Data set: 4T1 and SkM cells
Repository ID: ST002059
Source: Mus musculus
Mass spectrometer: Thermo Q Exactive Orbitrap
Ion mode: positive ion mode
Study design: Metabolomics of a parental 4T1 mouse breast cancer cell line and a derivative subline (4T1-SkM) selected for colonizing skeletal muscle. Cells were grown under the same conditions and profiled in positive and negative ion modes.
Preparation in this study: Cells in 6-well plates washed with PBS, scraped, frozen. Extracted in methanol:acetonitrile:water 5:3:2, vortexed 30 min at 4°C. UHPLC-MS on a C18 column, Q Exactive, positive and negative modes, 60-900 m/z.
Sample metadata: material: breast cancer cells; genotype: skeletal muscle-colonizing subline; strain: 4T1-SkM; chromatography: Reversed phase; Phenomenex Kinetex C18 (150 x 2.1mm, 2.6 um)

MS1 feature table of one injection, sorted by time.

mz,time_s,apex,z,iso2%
659.980,104,2.2e5,-,-
265.155,104,2.1e5,-,-
714.976,104,2.0e5,-,-
779.792,104,1.9e5,-,-
659.672,104,1.7e5,-,-
333.239,104,1.0e5,-,-
746.468,104,9.3e4,-,-
322.223,104,3.3e5,-,-
112.520,104,2.7e5,-,-
939.964,104,1.9e5,-,-
651.284,104,1.9e5,-,-
952.525,104,1.6e5,-,-
651.361,104,1.5e5,-,-
768.878,104,1.3e5,-,-
329.150,104,1.2e5,-,-
940.074,104,1.0e5,-,-
158.097,104,9.9e4,-,-
112.517,104,9.5e4,-,-
139.075,104,4.9e4,-,-
225.110,104,4.5e4,-,-
202.180,105,3.0e5,-,-
246.206,105,3.0e5,-,-
232.191,105,1.4e5,-,-
135.102,105,1.2e5,-,-
952.413,105,1.1e5,-,-
156.102,105,7.7e4,-,-
110.522,105,2.3e5,-,-
276.217,105,1.0e5,-,-
103.032,105,9.0e4,-,-
82.022,105,7.9e4,-,-
292.212,105,7.8e4,-,-
227.175,105,7.5e4,-,-
119.957,105,3.9e4,-,-
126.972,105,1.4e5,-,-
124.956,105,6.6e4,-,-
276.180,106,2.8e5,-,-
143.011,106,9.8e4,-,-
95.044,106,7.1e4,-,-
123.046,106,7.1e4,-,-
165.983,106,7.0e4,-,-
